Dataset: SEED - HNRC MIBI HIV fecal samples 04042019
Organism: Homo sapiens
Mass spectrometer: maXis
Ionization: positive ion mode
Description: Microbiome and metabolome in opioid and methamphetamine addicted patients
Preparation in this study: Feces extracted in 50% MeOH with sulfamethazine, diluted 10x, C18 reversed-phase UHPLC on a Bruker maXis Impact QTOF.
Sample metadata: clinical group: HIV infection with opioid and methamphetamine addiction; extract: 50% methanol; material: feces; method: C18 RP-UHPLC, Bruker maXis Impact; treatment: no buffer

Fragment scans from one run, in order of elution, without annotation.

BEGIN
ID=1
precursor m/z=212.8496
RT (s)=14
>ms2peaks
(81.031) 21
(84.957) 5
(95.047) 22
(108.065) 18
(109.074) 8
(110.066) 9
(121.072) 5
(122.080) 8
(123.058) 6
(123.090) 43
(125.003) 100
(125.067) 6
(126.004) 3
(127.017) 4
(128.104) 6
(133.073) 3
(135.053) 3
(136.097) 4
(147.086) 3
(151.085) 11
(153.099) 10
(195.113) 4
END

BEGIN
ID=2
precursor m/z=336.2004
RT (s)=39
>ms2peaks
(84.042) 6
(86.092) 4
(120.042) 4
(120.080) 6
(127.047) 5
(140.071) 4
(216.103) 4
(232.109) 5
(233.117) 4
(234.132) 14
(278.160) 9
(336.201) 100
END

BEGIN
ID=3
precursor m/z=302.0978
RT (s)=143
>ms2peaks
(72.044) 4
(84.079) 8
(103.031) 6
(127.020) 6
(130.081) 4
(131.025) 100
(135.987) 8
(162.997) 7
(174.999) 4
(182.086) 6
(195.090) 38
(196.093) 11
(206.087) 4
(207.087) 7
(213.099) 4
(285.123) 13
(286.130) 4
END

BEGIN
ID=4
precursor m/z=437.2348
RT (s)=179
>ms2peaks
(84.079) 5
(110.070) 4
(120.079) 4
(155.114) 7
(180.045) 3
(182.060) 3
(183.105) 3
(192.092) 2
(207.109) 3
(215.159) 3
(237.102) 2
(267.099) 3
(291.097) 3
(309.131) 2
(375.215) 3
(421.208) 14
(435.163) 2
(437.233) 100
END

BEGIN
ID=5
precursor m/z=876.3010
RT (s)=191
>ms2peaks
(91.037) 8
(107.083) 5
(109.027) 12
(123.075) 5
(126.053) 83
(127.039) 7
(150.052) 5
(163.057) 10
(168.061) 11
(171.063) 5
(198.073) 14
(199.057) 9
(205.070) 12
(212.090) 5
(216.086) 10
(235.080) 11
(240.085) 25
(258.096) 47
(276.105) 100
(277.109) 18
(438.165) 12
(876.297) 22
END

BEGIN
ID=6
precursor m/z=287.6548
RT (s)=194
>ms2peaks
(96.079) 15
(106.063) 8
(107.067) 7
(124.073) 59
(125.003) 14
(125.078) 9
(126.011) 10
(127.020) 12
(132.078) 7
(145.040) 8
(159.090) 11
(160.097) 10
(162.090) 25
(166.083) 40
(167.085) 6
(179.067) 6
(187.083) 8
(204.088) 10
(214.060) 17
(219.111) 100
(220.113) 22
(262.152) 10
END

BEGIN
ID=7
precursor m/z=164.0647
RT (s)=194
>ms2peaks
(110.037) 34
(117.042) 30
(122.036) 46
(123.043) 100
(124.052) 23
(125.011) 22
(128.059) 20
(129.043) 79
(130.049) 52
(152.059) 20
(164.062) 20
END

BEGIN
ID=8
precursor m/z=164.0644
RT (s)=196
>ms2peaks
(84.079) 16
(110.035) 20
(117.042) 32
(122.034) 53
(123.043) 100
(129.042) 39
(130.049) 39
(136.049) 24
(153.067) 22
END

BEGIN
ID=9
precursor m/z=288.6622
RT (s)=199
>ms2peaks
(83.083) 7
(108.079) 10
(117.047) 5
(120.043) 6
(120.079) 7
(124.074) 16
(125.003) 12
(126.010) 10
(126.089) 11
(127.019) 6
(145.041) 10
(159.089) 8
(160.097) 8
(162.089) 14
(166.085) 7
(168.099) 12
(179.065) 8
(187.085) 4
(204.087) 9
(219.111) 100
(220.113) 13
(262.152) 6
END

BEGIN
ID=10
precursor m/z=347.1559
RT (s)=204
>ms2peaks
(109.008) 2
(148.071) 10
(149.077) 2
(150.034) 10
(164.068) 6
(178.031) 27
(179.033) 5
(180.098) 4
(191.030) 2
(192.036) 2
(195.050) 2
(200.065) 2
(204.061) 60
(205.065) 6
(209.074) 3
(220.026) 6
(233.062) 3
(256.047) 4
(302.130) 2
(329.147) 4
(347.157) 100
END

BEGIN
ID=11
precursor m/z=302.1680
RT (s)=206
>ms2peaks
(83.083) 18
(109.073) 17
(110.066) 16
(124.080) 19
(125.003) 19
(126.089) 22
(127.019) 40
(138.089) 9
(140.079) 16
(147.090) 30
(159.089) 8
(170.061) 13
(172.049) 7
(180.099) 100
(181.105) 11
(187.088) 7
(204.110) 9
(205.095) 23
(222.122) 13
(246.121) 17
(264.132) 10
(289.166) 8
END

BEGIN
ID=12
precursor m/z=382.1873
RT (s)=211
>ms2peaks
(120.078) 25
(126.089) 40
(142.083) 19
(156.138) 20
(180.100) 41
(213.081) 20
(223.110) 20
(331.216) 21
(380.243) 30
(382.185) 100
END

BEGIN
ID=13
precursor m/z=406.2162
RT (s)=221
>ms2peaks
(91.053) 1
(117.068) 2
(120.043) 3
(133.062) 2
(147.078) 6
(148.086) 53
(149.091) 4
(163.072) 1
(168.009) 2
(180.024) 2
(181.028) 1
(181.055) 1
(185.026) 3
(200.036) 68
(201.039) 3
(208.131) 2
(228.067) 100
(229.069) 6
(271.109) 22
(272.113) 1
(406.210) 2
END

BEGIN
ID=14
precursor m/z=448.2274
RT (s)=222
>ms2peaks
(110.067) 5
(126.087) 6
(130.063) 10
(130.083) 6
(146.058) 5
(156.075) 5
(157.073) 6
(158.060) 14
(159.091) 5
(175.085) 25
(176.087) 6
(180.047) 5
(180.100) 20
(258.104) 6
(286.114) 9
(309.120) 5
(357.171) 5
(393.204) 6
(437.233) 6
(445.218) 7
(445.717) 8
(448.226) 100
END

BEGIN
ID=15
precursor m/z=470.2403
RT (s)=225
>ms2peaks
(83.083) 3
(89.059) 4
(110.069) 8
(156.075) 11
(166.084) 4
(180.099) 25
(182.090) 5
(301.162) 3
(303.180) 4
(345.178) 13
(346.183) 4
(347.169) 47
(348.169) 4
(393.211) 4
(435.207) 3
(437.238) 4
(467.245) 3
(467.289) 5
(467.727) 5
(468.259) 4
(468.307) 6
(470.240) 100
END

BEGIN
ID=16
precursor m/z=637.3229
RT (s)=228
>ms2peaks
(271.142) 2
(329.148) 1
(343.164) 35
(344.171) 100
(345.175) 23
(346.177) 3
(468.248) 3
(469.256) 20
(470.259) 6
(471.264) 1
(512.238) 13
(513.243) 5
(633.842) 1
(637.323) 46
END

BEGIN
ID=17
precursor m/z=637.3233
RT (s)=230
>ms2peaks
(180.101) 1
(271.142) 1
(329.150) 1
(343.164) 37
(344.171) 100
(345.175) 24
(346.177) 3
(468.246) 2
(469.256) 18
(470.259) 6
(510.221) 3
(512.238) 13
(513.242) 5
(633.842) 5
(634.340) 3
(634.844) 1
(635.307) 2
(637.322) 36
END

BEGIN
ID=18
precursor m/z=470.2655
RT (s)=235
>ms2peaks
(97.100) 3
(110.069) 20
(126.089) 7
(156.076) 35
(166.085) 8
(180.099) 13
(181.047) 3
(271.139) 3
(285.155) 5
(301.152) 20
(302.156) 5
(303.167) 6
(327.166) 3
(344.171) 8
(345.179) 100
(346.127) 4
(346.182) 23
(422.302) 11
(423.304) 3
(467.252) 3
(468.305) 27
(470.264) 64
END

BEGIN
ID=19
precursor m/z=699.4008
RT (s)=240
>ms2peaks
(89.058) 54
(95.046) 18
(131.072) 12
(133.084) 100
(137.058) 16
(166.084) 16
(168.099) 18
(175.096) 15
(177.110) 28
(180.098) 43
(194.113) 11
(195.117) 22
(221.136) 10
(239.149) 11
(266.099) 12
(283.175) 11
(304.113) 12
(375.195) 10
(435.206) 10
(481.266) 14
(696.369) 21
(697.376) 14
END

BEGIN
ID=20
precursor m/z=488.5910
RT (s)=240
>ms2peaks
(84.079) 14
(110.064) 15
(126.089) 25
(128.069) 14
(130.085) 17
(153.062) 15
(168.099) 29
(177.109) 20
(178.086) 14
(180.101) 100
(194.115) 17
(202.080) 19
(287.136) 17
(301.148) 22
(345.142) 57
(346.140) 35
(437.233) 20
(474.351) 32
(481.270) 22
(486.312) 18
(486.582) 17
(488.585) 41
END

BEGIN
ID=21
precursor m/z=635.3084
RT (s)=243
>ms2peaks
(126.088) 1
(145.096) 1
(180.100) 2
(343.129) 18
(344.131) 4
(344.171) 2
(345.137) 2
(359.131) 1
(492.207) 1
(510.223) 100
(511.228) 35
(512.231) 8
(635.307) 41
END

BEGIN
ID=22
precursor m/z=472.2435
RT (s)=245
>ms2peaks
(124.073) 3
(126.089) 2
(139.035) 2
(156.074) 2
(162.090) 2
(166.084) 2
(168.065) 9
(168.100) 9
(180.100) 100
(181.104) 13
(275.176) 2
(303.169) 16
(304.169) 2
(344.168) 2
(345.143) 11
(346.144) 2
(347.159) 16
(348.159) 4
(360.194) 2
(423.304) 2
(469.303) 3
(470.315) 3
END

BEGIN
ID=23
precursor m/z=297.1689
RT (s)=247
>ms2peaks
(83.084) 40
(124.073) 26
(126.090) 59
(148.074) 11
(152.070) 26
(160.074) 18
(166.084) 69
(178.084) 22
(180.100) 33
(198.114) 15
(211.121) 36
(212.127) 47
(213.135) 33
(225.138) 30
(226.143) 22
(227.152) 12
(269.129) 11
(270.134) 13
(271.144) 28
(272.150) 33
(285.159) 100
(286.162) 24
END

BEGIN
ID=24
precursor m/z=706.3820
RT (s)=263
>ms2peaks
(84.085) 2
(168.100) 1
(180.099) 6
(289.116) 3
(290.121) 1
(295.145) 1
(343.164) 5
(344.166) 2
(362.145) 1
(400.231) 2
(439.183) 6
(440.190) 2
(456.214) 4
(470.259) 2
(564.275) 1
(581.295) 21
(582.296) 7
(583.306) 2
(644.009) 2
(703.398) 3
(704.378) 2
(706.381) 100
END

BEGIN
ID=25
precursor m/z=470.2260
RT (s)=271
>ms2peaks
(83.085) 5
(108.078) 3
(109.099) 3
(110.062) 3
(126.089) 5
(135.076) 3
(150.086) 4
(168.100) 10
(169.104) 5
(180.101) 15
(182.064) 3
(236.160) 4
(257.166) 3
(273.157) 7
(301.105) 6
(301.154) 100
(302.158) 24
(350.182) 3
(431.268) 3
(467.229) 7
END

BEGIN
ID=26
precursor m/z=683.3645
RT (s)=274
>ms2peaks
(126.089) 7
(168.099) 5
(192.100) 5
(194.116) 36
(195.119) 5
(204.100) 22
(220.095) 12
(222.111) 3
(248.091) 4
(266.100) 100
(267.104) 13
(293.184) 6
(303.169) 41
(304.172) 6
(319.200) 21
(320.202) 4
(329.184) 6
(345.181) 4
(391.184) 16
(392.189) 4
(470.265) 5
(595.350) 4
END

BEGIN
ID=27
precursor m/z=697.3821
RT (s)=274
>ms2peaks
(166.083) 6
(168.100) 8
(180.100) 13
(190.121) 9
(206.116) 14
(208.131) 81
(209.131) 13
(218.116) 68
(219.116) 9
(266.106) 7
(280.117) 81
(281.119) 6
(293.187) 9
(302.154) 6
(303.170) 76
(304.174) 12
(333.215) 100
(334.219) 14
(345.181) 15
(470.266) 23
(595.343) 37
(596.352) 8
END

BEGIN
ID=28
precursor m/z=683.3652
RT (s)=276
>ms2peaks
(126.089) 8
(168.100) 5
(176.105) 4
(192.100) 5
(194.116) 35
(195.118) 4
(204.100) 22
(205.104) 4
(220.094) 12
(266.100) 100
(267.104) 17
(268.110) 3
(293.184) 4
(303.168) 34
(304.172) 8
(319.201) 19
(329.184) 4
(345.179) 3
(391.185) 15
(392.188) 4
(470.265) 4
(595.347) 4
END

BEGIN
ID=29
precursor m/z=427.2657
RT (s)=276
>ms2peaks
(119.084) 2
(126.090) 4
(130.081) 2
(133.097) 3
(166.084) 2
(180.099) 4
(187.066) 2
(193.074) 2
(242.120) 3
(283.076) 2
(301.152) 4
(335.217) 2
(427.266) 100
END

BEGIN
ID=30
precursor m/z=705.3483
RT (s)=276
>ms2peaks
(148.072) 10
(180.099) 14
(216.098) 17
(303.168) 32
(315.166) 27
(325.152) 44
(331.166) 14
(341.182) 100
(342.187) 28
(343.165) 82
(351.166) 11
(413.169) 10
(415.180) 6
(456.248) 22
(460.221) 8
(468.252) 21
(492.251) 6
(584.297) 6
(585.307) 96
(617.332) 13
(643.348) 15
(644.353) 10
END
